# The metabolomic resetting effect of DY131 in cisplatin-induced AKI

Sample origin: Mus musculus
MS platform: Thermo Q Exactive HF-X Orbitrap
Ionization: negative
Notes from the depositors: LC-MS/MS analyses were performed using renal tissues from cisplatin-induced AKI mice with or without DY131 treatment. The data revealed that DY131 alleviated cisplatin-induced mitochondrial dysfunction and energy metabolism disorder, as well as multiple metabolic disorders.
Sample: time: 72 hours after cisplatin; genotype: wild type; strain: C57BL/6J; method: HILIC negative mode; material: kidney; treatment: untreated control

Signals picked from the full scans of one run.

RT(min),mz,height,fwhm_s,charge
4.37,174.076,5.2e4,4,-
4.39,286.003,2.3e5,3,-
4.39,120.037,1.0e5,6,-
4.39,153.029,8.8e4,6,-
4.39,116.034,7.6e4,9,-
4.39,282.251,2.6e4,31,-
4.39,160.039,2.5e4,34,-
4.39,303.232,2.4e4,14,-
4.39,239.077,2.2e4,40,-
4.40,177.033,1.7e5,6,-
4.40,186.076,1.0e5,9,-
4.40,167.012,5.9e4,6,-
4.40,306.057,5.1e4,4,-
4.40,311.170,4.9e4,12,-
4.40,225.149,3.4e4,9,-
4.40,82.953,2.8e4,42,-
4.40,328.184,1.3e4,10,-
4.42,621.304,1.9e5,4,1
4.42,172.097,2.7e4,17,-
4.42,297.153,2.0e4,10,-
4.43,96.959,1.3e5,34,-
4.43,95.951,6.9e4,30,-
4.43,256.094,5.5e4,8,-
4.43,179.037,4.7e4,22,-
4.43,173.081,2.2e4,33,-
4.43,93.008,2.1e4,9,-
4.43,168.102,1.6e4,9,-
4.45,254.114,1.6e5,10,-
4.45,94.979,8.2e4,11,-
4.45,114.001,6.8e4,39,-
4.45,212.067,3.6e4,24,-
4.45,236.104,2.4e4,13,-
4.46,110.035,9.6e4,31,-
4.46,230.996,7.0e4,6,-
4.46,103.980,3.0e4,33,-
4.46,145.061,2.2e4,5,-
4.46,202.071,2.1e4,5,-
4.46,154.036,1.8e4,25,-
4.46,240.047,1.6e4,17,-
4.46,306.171,1.0e4,7,-
4.46,181.086,9.2e3,7,-
4.48,116.933,1.7e5,73,-
4.48,595.288,9.1e4,4,-
4.48,144.029,6.5e4,10,-
4.48,172.957,3.6e4,25,-
4.48,82.029,1.4e4,6,-
4.49,206.048,1.4e5,5,1
4.49,116.070,6.1e4,5,-
4.49,126.018,5.3e4,6,-
4.49,238.021,3.2e4,6,-
4.49,165.055,2.6e4,18,-
4.49,225.168,1.6e4,16,-
4.49,148.905,1.3e4,9,-
4.51,88.039,1.7e5,39,-
4.51,200.092,8.6e4,19,-
4.51,643.288,4.2e4,5,-
4.51,227.201,2.2e4,37,-
4.51,402.070,2.0e4,8,-
4.51,193.008,1.9e4,21,-
4.51,139.014,1.8e4,9,-
4.53,131.994,1.8e5,22,-
4.53,314.064,1.7e5,8,1
4.53,278.088,1.7e5,8,-
4.53,496.268,8.3e4,5,-
4.53,260.077,7.7e4,7,-
4.53,140.034,5.1e4,8,-
4.54,619.287,9.5e4,5,-
4.54,308.077,8.6e4,15,-
4.54,170.045,2.0e4,17,-
4.54,224.052,1.7e4,15,-
4.56,132.867,3.3e4,30,-
4.57,86.006,6.9e4,12,-
4.57,297.061,3.3e4,6,-
4.57,158.081,2.8e4,30,-
4.57,145.049,2.7e4,13,-
4.57,409.235,1.9e4,9,-
4.57,223.082,1.3e4,11,-
4.59,256.058,1.2e5,5,-
4.59,203.022,4.5e4,13,-
4.59,258.056,3.9e4,8,-
4.59,219.977,2.1e4,13,-
4.59,299.006,1.8e4,11,-
4.59,194.081,1.7e4,15,-
4.59,190.036,1.5e4,30,-
4.59,71.013,8.3e3,12,-
4.60,218.006,8.2e4,15,-
4.60,215.032,3.3e4,10,-
4.60,236.078,2.4e4,5,-
4.60,93.008,1.4e4,9,-
4.60,220.082,1.4e4,8,-
4.60,236.971,1.3e4,9,-
4.60,184.060,1.1e4,9,-
4.62,571.287,1.6e5,4,-
4.62,114.018,4.9e4,10,-
4.62,222.097,3.9e4,4,-
4.62,242.051,3.1e4,8,-
4.62,183.015,3.1e4,4,-
4.62,136.862,1.2e4,9,-
4.64,87.019,2.3e5,6,-
4.64,179.055,4.5e4,9,-
